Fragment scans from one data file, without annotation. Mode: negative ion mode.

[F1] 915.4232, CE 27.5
[413.218,100] [371.207,67] [353.197,30] [320.092,20] [209.154,10]
[161.045,14] [128.034,7] [113.023,23] [101.023,33] [89.023,6]
[85.028,25] [83.013,7] [73.028,13] [71.013,45]

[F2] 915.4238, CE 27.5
[464.092,7] [463.088,100] [442.085,5] [441.082,34] [429.212,6]
[301.034,9] [300.028,36] [289.072,23] [271.024,35] [243.029,9]
[169.013,57] [137.023,5] [125.023,39] [109.028,4]

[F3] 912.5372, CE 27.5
[478.294,26] [434.238,4] [433.236,37] [281.249,33] [171.006,5]
[152.995,100] [96.968,8] [78.958,66]

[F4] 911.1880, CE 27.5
[463.088,100] [447.093,46] [317.030,50] [316.022,49] [301.035,23]
[300.027,32] [299.019,11] [287.020,14] [271.025,35] [255.030,11]
[178.998,9] [165.990,8] [151.003,10] [139.003,10]

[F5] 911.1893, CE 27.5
[464.091,8] [463.088,100] [448.096,5] [447.093,51] [301.035,33]
[300.027,66] [285.040,48] [284.033,22] [271.025,29] [255.030,14]
[243.029,4] [151.003,7]

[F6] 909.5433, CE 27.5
[415.146,14] [397.135,74] [379.124,10] [283.264,80] [273.170,12]
[255.233,9] [227.128,14] [209.118,100] [201.113,81] [125.024,9]
[113.023,13] [101.023,19] [89.023,22] [71.013,33]

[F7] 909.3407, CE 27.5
[639.246,22] [361.164,11] [209.081,43] [179.055,30] [177.055,45]
[162.031,49] [125.024,20] [119.034,37] [113.023,39] [101.023,47]
[89.023,100] [85.028,24] [72.992,15] [71.013,96]

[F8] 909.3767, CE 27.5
[866.391,11] [865.385,48] [601.251,100] [583.239,44] [281.140,25]
[237.149,19] [171.117,15] [123.081,19] [113.023,12] [99.008,19]
[96.959,25] [73.028,12] [72.992,35] [71.013,20]

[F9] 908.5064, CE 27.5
[476.278,19] [432.222,4] [431.220,33] [279.233,39] [171.005,5]
[152.995,100] [96.968,6] [78.958,57]

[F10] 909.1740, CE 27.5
[461.072,31] [447.093,15] [286.044,6] [285.040,100] [284.033,8]
[257.045,5] [255.030,5] [229.050,9] [227.035,7] [175.024,5]
[113.023,12] [85.028,8] [71.013,5]

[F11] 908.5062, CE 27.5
[476.278,27] [431.220,35] [279.233,27] [171.006,3] [152.995,100]
[96.968,6] [78.958,58]

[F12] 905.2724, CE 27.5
[464.091,9] [463.088,100] [441.175,4] [441.083,9] [301.035,40]
[300.027,83] [289.072,10] [271.025,50] [255.030,22] [243.030,9]
[178.998,5] [169.013,25] [151.003,10] [125.023,18]

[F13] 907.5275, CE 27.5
[415.145,14] [397.135,67] [379.124,10] [282.252,10] [281.249,88]
[235.082,10] [227.128,13] [209.118,100] [201.113,75] [125.024,12]
[113.023,12] [101.023,19] [89.023,23] [71.013,29]

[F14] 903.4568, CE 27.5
[903.459,100] [397.135,18] [295.227,16] [293.212,19] [227.128,15]
[209.118,36] [197.117,17] [185.117,26] [169.123,32] [125.023,13]
[101.023,10] [96.959,29] [89.023,20] [71.012,22]

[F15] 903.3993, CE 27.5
[903.398,16] [607.262,8] [589.251,8] [415.145,6] [397.136,31]
[379.125,6] [227.129,30] [210.121,5] [209.118,100] [169.014,5]
[125.024,14] [113.023,5] [89.023,5] [71.013,9]

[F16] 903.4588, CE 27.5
[903.460,100] [397.133,9] [309.208,10] [295.228,9] [209.117,20]
[197.117,15] [169.123,57] [151.112,8] [125.024,12] [101.023,11]
[96.959,30] [89.023,11] [85.028,8] [71.013,23]

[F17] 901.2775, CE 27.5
[242.090,7] [241.087,100] [226.062,5] [225.055,30] [163.076,26]
[148.052,25]

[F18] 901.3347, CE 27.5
[466.200,6] [465.197,100] [113.023,13] [101.023,3] [99.007,4]
[89.023,4] [87.008,4] [85.028,13] [75.007,15] [71.013,13]

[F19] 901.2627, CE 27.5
[858.273,14] [857.271,100] [315.124,99] [300.101,51] [285.077,52]
[270.053,16] [269.082,57] [163.039,12] [125.023,27] [113.023,23]
[99.008,23] [85.028,27] [75.008,30] [71.013,25]

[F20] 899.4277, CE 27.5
[840.412,19] [839.406,100] [677.354,30] [323.097,9] [161.045,21]
[119.034,9] [113.023,25] [101.023,43] [89.023,21] [88.987,26]
[85.028,34] [83.013,9] [73.028,19] [71.013,78]

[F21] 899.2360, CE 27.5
[610.148,12] [609.146,100] [301.034,22] [300.027,84] [272.030,4]
[271.025,42] [255.029,19] [243.030,7] [178.998,4] [151.003,7]

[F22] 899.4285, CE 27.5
[840.411,22] [839.407,100] [677.354,20] [515.301,11] [323.098,10]
[161.045,18] [125.023,7] [113.023,21] [101.023,39] [89.023,19]
[85.028,29] [83.013,9] [73.028,17] [71.013,66]

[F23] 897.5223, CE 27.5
[397.135,8] [309.208,100] [293.212,14] [291.197,30] [253.093,23]
[223.135,11] [211.134,13] [209.117,9] [197.118,47] [125.023,14]
[111.080,15] [96.959,13] [89.023,11] [71.013,11]

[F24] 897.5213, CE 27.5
[545.296,7] [397.137,6] [309.207,100] [293.213,8] [291.197,37]
[277.217,8] [253.092,17] [223.134,11] [209.118,7] [197.118,27]
[125.024,11] [101.023,7] [89.023,6] [71.013,13]

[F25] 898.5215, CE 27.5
[453.282,6] [452.278,80] [445.236,27] [278.221,4] [277.217,62]
[256.236,8] [255.233,100] [196.037,9] [140.011,5] [78.958,22]

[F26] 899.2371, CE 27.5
[610.150,13] [609.146,100] [301.035,30] [300.027,70] [272.030,4]
[271.025,35] [255.030,17] [243.030,6] [178.998,4] [151.003,7]

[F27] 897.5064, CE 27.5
[897.507,11] [415.144,9] [397.135,37] [255.233,62] [225.113,10]
[207.102,15] [201.113,9] [199.097,8] [171.102,50] [113.023,9]
[101.023,15] [89.023,18] [75.007,29] [71.013,100]

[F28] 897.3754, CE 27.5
[465.197,24] [435.129,15] [417.249,6] [375.239,6] [274.080,6]
[273.077,100] [167.034,58] [125.023,13] [123.044,23] [119.049,7]
[101.023,6] [85.028,6] [81.033,8] [71.012,9]

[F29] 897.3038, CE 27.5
[466.201,9] [465.198,100] [113.023,17] [101.023,4] [99.008,5]
[89.023,4] [87.008,4] [85.028,17] [75.007,16] [71.013,13]

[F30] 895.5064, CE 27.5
[309.207,100] [307.192,72] [291.197,61] [290.183,8] [289.181,78]
[253.093,24] [245.190,18] [209.118,18] [197.118,15] [191.143,8]
[165.128,8] [163.112,9] [97.028,8] [71.013,9]

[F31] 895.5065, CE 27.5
[309.207,100] [307.192,95] [291.196,23] [289.181,84] [263.202,11]
[253.093,32] [245.191,16] [211.134,13] [209.118,26] [197.118,82]
[111.080,15] [101.024,9] [87.008,10] [71.013,15]

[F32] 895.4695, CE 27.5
[621.273,7] [415.147,9] [397.135,40] [291.197,100] [223.134,79]
[205.122,8] [195.138,16] [125.023,10] [113.023,8] [111.081,9]
[101.023,14] [89.023,16] [85.028,7] [71.013,21]

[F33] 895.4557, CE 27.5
[609.276,9] [591.266,10] [415.146,4] [397.135,23] [379.126,6]
[212.137,5] [211.133,100] [207.102,5] [183.138,8] [125.023,6]
[113.023,5] [101.023,7] [89.023,8] [71.013,20]

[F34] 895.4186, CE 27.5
[817.389,20] [623.256,12] [397.134,31] [225.113,35] [211.134,64]
[209.117,15] [207.102,47] [171.102,19] [125.023,16] [109.065,19]
[101.023,17] [89.023,16] [88.987,13] [71.013,100]

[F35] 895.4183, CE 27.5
[817.389,16] [799.375,10] [397.134,32] [227.128,13] [225.113,23]
[211.133,80] [209.118,14] [207.102,41] [163.112,11] [125.024,15]
[109.065,15] [101.023,16] [89.023,13] [71.013,100]

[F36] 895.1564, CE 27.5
[461.072,29] [434.080,8] [433.077,100] [301.034,17] [300.027,65]
[285.040,80] [271.025,36] [255.030,17] [243.030,6] [229.050,9]
[175.024,5] [151.003,5] [113.023,11] [85.028,5]

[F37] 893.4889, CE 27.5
[308.196,7] [307.192,90] [290.184,7] [289.181,100] [253.093,16]
[245.191,23] [209.118,24] [191.143,9] [185.117,11] [171.102,9]
[163.112,9] [125.096,8] [101.023,9] [71.012,9]

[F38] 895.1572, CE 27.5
[461.073,26] [434.079,9] [433.076,100] [301.035,36] [300.028,60]
[286.044,7] [285.041,68] [271.025,28] [255.030,15] [229.051,7]
[165.019,6] [151.003,8] [113.023,10] [85.028,6]

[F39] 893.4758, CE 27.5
[371.135,13] [210.085,5] [209.081,100] [165.091,24] [125.060,3]
[125.023,6] [81.033,4]

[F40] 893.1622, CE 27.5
[478.070,5] [477.067,58] [371.098,24] [302.038,5] [301.035,100]
[255.030,5] [209.045,6] [191.034,15] [178.998,14] [167.034,67]
[151.003,29] [123.044,20] [121.028,7] [107.013,7]

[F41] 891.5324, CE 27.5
[415.145,9] [397.135,42] [379.125,7] [283.264,61] [235.082,6]
[227.128,12] [209.118,100] [125.023,7] [113.023,8] [101.023,13]
[89.023,14] [87.007,5] [85.028,5] [71.013,19]

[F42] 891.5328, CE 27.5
[415.146,9] [397.135,42] [379.125,6] [283.264,64] [227.128,12]
[209.118,100] [125.023,7] [113.023,7] [101.023,14] [89.023,15]
[87.008,5] [85.028,4] [83.049,4] [71.013,16]

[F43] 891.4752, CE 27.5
[891.474,100] [125.023,10] [113.023,14] [99.008,16] [97.028,6]
[95.013,4] [89.023,7] [85.028,23] [83.012,2] [75.008,16]
[72.992,2] [71.013,21] [69.033,3] [68.997,3]

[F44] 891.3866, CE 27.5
[433.075,8] [429.213,84] [387.202,19] [369.191,29] [300.028,9]
[225.149,100] [161.045,8] [153.091,52] [138.067,14] [113.023,13]
[101.023,14] [85.028,7] [73.028,8] [71.013,26]

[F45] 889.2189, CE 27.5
[401.088,7] [314.075,6] [313.072,100] [298.048,56] [283.025,12]
[255.031,7] [227.034,15] [211.040,6] [209.045,7] [183.045,4]
[121.029,11] [96.959,4] [78.958,8] [70.076,7]

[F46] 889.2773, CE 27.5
[478.144,6] [477.140,100] [313.056,11] [193.086,5] [169.013,42]
[168.005,4] [163.076,16] [151.003,7] [148.052,26] [125.023,30]
[123.008,8] [107.013,4]

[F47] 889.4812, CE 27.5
[415.145,8] [397.135,43] [379.124,15] [277.217,56] [235.082,6]
[209.117,9] [171.102,100] [161.045,5] [125.023,9] [113.023,8]
[101.023,13] [89.023,14] [87.008,5] [71.013,18]

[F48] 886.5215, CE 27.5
[452.278,23] [433.236,35] [255.233,27] [171.006,4] [152.995,100]
[96.968,6] [78.958,55]

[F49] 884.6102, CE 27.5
[591.395,14] [590.391,100] [428.338,8] [410.328,17] [397.135,15]
[277.217,19] [209.118,39] [179.055,9] [125.023,9] [119.034,13]
[113.023,12] [101.023,19] [89.023,32] [71.013,32]

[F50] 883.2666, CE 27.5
[442.085,5] [441.174,15] [441.083,54] [289.072,45] [271.061,6]
[245.081,9] [203.070,4] [169.013,100] [151.039,5] [137.023,6]
[125.023,58] [109.029,7]

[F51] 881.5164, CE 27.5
[415.147,17] [397.136,77] [309.207,20] [293.212,39] [255.233,74]
[253.093,16] [227.129,16] [209.118,100] [201.113,87] [197.118,14]
[113.023,12] [101.023,21] [89.023,23] [71.012,35]

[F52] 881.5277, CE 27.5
[397.137,69] [309.207,56] [293.212,93] [277.218,40] [255.233,83]
[253.092,36] [211.133,65] [209.118,100] [201.113,74] [197.118,42]
[174.016,32] [101.023,31] [71.012,51] [61.987,69]

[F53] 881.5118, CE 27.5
[415.145,12] [397.135,61] [379.125,11] [255.233,76] [235.081,7]
[227.128,10] [209.118,100] [201.113,78] [125.023,9] [113.023,11]
[101.023,19] [89.023,18] [87.008,6] [71.013,25]

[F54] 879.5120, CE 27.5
[397.137,12] [307.192,73] [293.212,100] [289.181,79] [255.232,17]
[253.093,23] [245.191,13] [225.113,13] [209.118,16] [191.143,8]
[171.102,14] [101.023,9] [89.023,10] [71.013,22]

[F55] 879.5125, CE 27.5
[861.487,17] [397.135,30] [307.192,44] [293.212,100] [291.198,20]
[289.181,60] [255.233,44] [253.093,24] [225.112,39] [207.102,17]
[201.113,14] [171.102,28] [101.023,13] [71.013,24]

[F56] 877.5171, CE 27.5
[415.146,10] [397.135,36] [379.123,6] [269.249,54] [235.082,6]
[227.129,14] [209.118,100] [161.045,4] [125.023,6] [113.023,9]
[101.023,13] [89.023,16] [83.049,5] [71.013,18]

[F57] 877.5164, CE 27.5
[415.146,8] [397.135,36] [379.123,8] [277.218,11] [269.248,53]
[227.128,14] [209.118,100] [125.023,6] [119.034,5] [113.023,6]
[101.023,11] [89.023,14] [83.049,5] [71.013,19]

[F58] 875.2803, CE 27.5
[875.284,67] [461.072,37] [286.044,8] [285.040,100] [229.050,9]
[169.014,16] [168.006,74] [149.995,44] [125.023,32] [124.016,31]
[123.008,13] [113.023,19] [85.028,10] [71.012,11]

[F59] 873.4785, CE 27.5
[873.478,36] [745.253,17] [667.749,17] [658.586,18] [309.207,100]
[291.196,17] [253.094,24] [197.117,61] [149.045,33] [125.023,56]
[116.927,32] [89.023,20] [88.987,42] [78.957,20]

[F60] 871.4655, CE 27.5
[871.469,100] [611.253,4] [397.136,6] [277.217,24] [213.112,11]
[169.123,76] [151.112,14] [125.023,7] [113.023,6] [101.023,12]
[97.028,4] [89.023,14] [85.028,4] [71.013,18]

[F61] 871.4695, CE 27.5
[871.470,100] [397.135,8] [277.217,40] [213.113,8] [169.123,50]
[151.112,14] [113.023,7] [101.023,12] [97.065,5] [89.023,15]
[87.007,5] [85.028,5] [73.028,4] [71.013,18]

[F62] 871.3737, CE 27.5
[397.134,16] [211.134,32] [209.118,16] [207.102,9] [201.113,9]
[199.096,12] [183.138,9] [125.023,16] [96.959,100] [89.023,11]
[85.028,10] [82.953,11] [71.013,25] [61.987,10]

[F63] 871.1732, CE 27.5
[827.185,29] [767.163,50] [723.172,52] [641.134,38] [433.095,31]
[289.072,50] [285.041,30] [283.025,35] [255.029,38] [177.018,25]
[169.014,33] [163.003,35] [137.023,31] [125.023,100]

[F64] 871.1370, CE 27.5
[740.133,18] [739.131,100] [695.139,20] [587.084,27] [449.051,21]
[405.060,13] [387.052,12] [359.056,17] [279.030,12] [163.039,14]
[163.003,16] [137.024,12] [125.024,32] [119.049,23]

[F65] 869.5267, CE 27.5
[342.237,9] [341.233,100] [309.207,58] [291.197,19] [253.093,28]
[243.160,8] [225.149,17] [211.134,10] [197.118,28] [193.123,12]
[171.102,12] [116.928,13] [96.959,18] [71.013,8]

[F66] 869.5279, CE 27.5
[342.236,9] [341.233,100] [309.207,58] [291.197,27] [253.093,27]
[243.160,9] [225.149,18] [211.133,10] [197.118,23] [193.123,13]
[171.102,16] [97.065,9] [96.959,19] [71.013,9]

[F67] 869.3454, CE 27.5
[826.356,17] [825.355,100] [601.249,23] [583.236,12] [241.108,12]
[197.118,14] [113.023,11] [101.023,8] [99.008,14] [89.023,9]
[85.028,8] [73.028,9] [72.992,24] [71.013,16]

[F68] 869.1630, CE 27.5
[483.078,42] [439.088,53] [385.077,7] [331.067,26] [313.056,6]
[287.077,9] [209.030,24] [191.019,41] [169.013,80] [168.005,6]
[147.029,12] [125.023,100] [85.028,73] [70.900,6]

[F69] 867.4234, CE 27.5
[415.145,5] [397.135,20] [227.129,16] [210.121,5] [209.118,100]
[169.013,4] [165.127,4] [125.023,12] [113.023,4] [101.023,5]
[89.023,7] [87.008,4] [83.049,6] [71.013,10]

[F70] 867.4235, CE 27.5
[867.424,9] [836.401,12] [835.397,100] [397.137,9] [227.128,13]
[209.118,92] [183.138,58] [165.128,9] [125.023,11] [113.023,8]
[101.023,14] [89.023,18] [83.049,9] [71.013,23]

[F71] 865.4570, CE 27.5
[806.140,4] [691.376,4] [585.506,4] [397.136,4] [359.221,4]
[277.218,25] [255.232,4] [235.081,4] [231.101,4] [227.129,5]
[209.118,20] [141.016,100] [125.024,5] [71.012,6]

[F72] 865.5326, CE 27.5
[310.210,4] [309.207,60] [291.197,27] [278.222,9] [277.217,100]
[253.092,16] [235.082,5] [171.102,3] [101.023,6] [97.028,6]
[89.023,5] [80.964,21] [79.956,5] [71.013,6]

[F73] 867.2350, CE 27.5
[435.129,5] [432.102,9] [431.098,100] [285.040,51] [284.033,51]
[273.077,46] [256.036,5] [255.030,50] [229.050,5] [227.034,34]
[167.034,33] [125.023,7] [123.044,12] [93.033,4]

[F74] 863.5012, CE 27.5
[863.501,100] [397.137,16] [256.237,5] [255.233,80] [209.118,6]
[183.138,57] [165.128,9] [125.023,6] [113.023,9] [101.023,15]
[89.023,18] [85.028,6] [73.028,5] [71.013,26]

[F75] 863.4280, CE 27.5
[609.273,8] [591.262,5] [415.146,3] [397.135,20] [379.124,5]
[212.137,4] [211.133,100] [183.138,8] [171.102,5] [125.023,5]
[101.023,8] [89.023,9] [88.987,4] [71.013,9]

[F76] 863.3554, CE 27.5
[492.216,9] [491.213,100] [251.092,5] [113.023,20] [101.023,4]
[99.008,7] [87.007,5] [85.028,22] [75.007,17] [73.028,3]
[71.013,16]

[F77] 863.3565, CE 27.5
[492.217,9] [491.213,100] [113.023,16] [111.008,3] [99.008,5]
[87.008,4] [85.028,18] [75.007,15] [71.013,12]

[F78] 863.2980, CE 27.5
[863.297,12] [505.168,12] [504.164,100] [416.147,9] [207.066,13]
[192.042,7] [191.035,9] [181.050,19] [177.055,11] [166.026,16]
[162.031,21] [89.023,11] [87.008,42] [71.013,12]

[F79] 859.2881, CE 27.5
[859.286,44] [679.224,7] [447.115,19] [429.104,6] [163.039,5]
[153.018,6] [152.011,100] [125.023,11] [113.023,7] [109.029,14]
[108.021,52] [101.023,5] [85.028,8] [71.013,12]

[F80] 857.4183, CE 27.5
[857.418,100] [695.365,25] [533.311,8] [161.045,10] [149.045,11]
[125.023,15] [119.034,8] [113.023,26] [101.023,48] [89.023,24]
[85.028,47] [83.013,10] [73.028,21] [71.013,80]

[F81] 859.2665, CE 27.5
[448.134,10] [447.130,100] [313.056,9] [193.086,8] [169.013,34]
[163.076,9] [163.039,5] [151.003,7] [148.052,7] [133.065,17]
[125.023,24] [123.008,10] [107.013,5] [71.013,4]

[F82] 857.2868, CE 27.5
[857.288,23] [712.233,11] [711.229,55] [431.098,23] [430.090,15]
[429.081,5] [286.044,4] [285.040,79] [284.032,21] [283.025,100]
[256.034,5] [255.030,68] [227.035,9] [151.003,6]

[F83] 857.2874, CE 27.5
[857.287,70] [593.151,7] [575.141,20] [286.043,5] [285.040,89]
[284.033,80] [283.025,22] [257.046,5] [256.035,10] [255.030,100]
[229.050,10] [227.035,42] [183.044,5] [151.003,5]

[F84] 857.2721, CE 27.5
[857.269,91] [315.124,100] [300.100,47] [285.077,52] [270.054,18]
[269.082,61] [125.024,29] [113.023,42] [99.008,25] [87.008,17]
[85.028,51] [75.007,42] [72.992,18] [71.013,56]

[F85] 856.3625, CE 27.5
[856.366,36] [700.272,100] [682.260,27] [610.240,78] [592.231,74]
[315.124,21] [227.140,97] [183.150,23] [125.024,44] [113.023,32]
[85.028,38] [75.007,25] [72.008,21] [71.013,40]

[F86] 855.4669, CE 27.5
[855.475,20] [463.356,17] [293.211,42] [277.217,24] [152.994,14]
[105.144,15] [98.955,53] [96.959,100] [71.012,17] [62.047,12]

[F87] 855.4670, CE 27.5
[855.477,24] [343.248,17] [309.205,9] [293.212,47] [289.181,41]
[277.216,28] [253.092,16] [197.117,8] [125.024,14] [116.928,39]
[96.959,100] [80.964,11] [78.958,10] [71.012,11]

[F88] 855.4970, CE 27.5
[403.161,58] [224.101,5] [223.097,100] [179.107,37] [179.055,20]
[161.045,5] [135.117,5] [119.034,17] [113.023,15] [101.023,19]
[99.044,6] [89.023,39] [85.028,6] [71.013,35]

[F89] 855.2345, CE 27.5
[442.086,5] [441.083,46] [309.135,5] [289.072,37] [271.061,5]
[245.082,8] [203.071,5] [193.014,4] [169.013,100] [151.039,4]
[137.023,7] [125.023,67] [123.044,4] [109.028,8]

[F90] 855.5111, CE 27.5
[328.222,7] [327.218,100] [310.210,7] [309.207,93] [291.197,30]
[253.093,37] [235.082,10] [229.144,12] [211.133,19] [197.118,34]
[171.102,29] [96.959,11] [85.028,10] [71.013,9]

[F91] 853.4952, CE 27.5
[341.233,94] [309.207,82] [307.191,62] [293.212,100] [291.197,82]
[289.181,87] [253.093,56] [245.191,26] [209.118,31] [197.118,60]
[171.102,19] [101.023,19] [96.959,74] [71.013,24]

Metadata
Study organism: Indigofera bungeana
Acquired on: Q Exactive
Data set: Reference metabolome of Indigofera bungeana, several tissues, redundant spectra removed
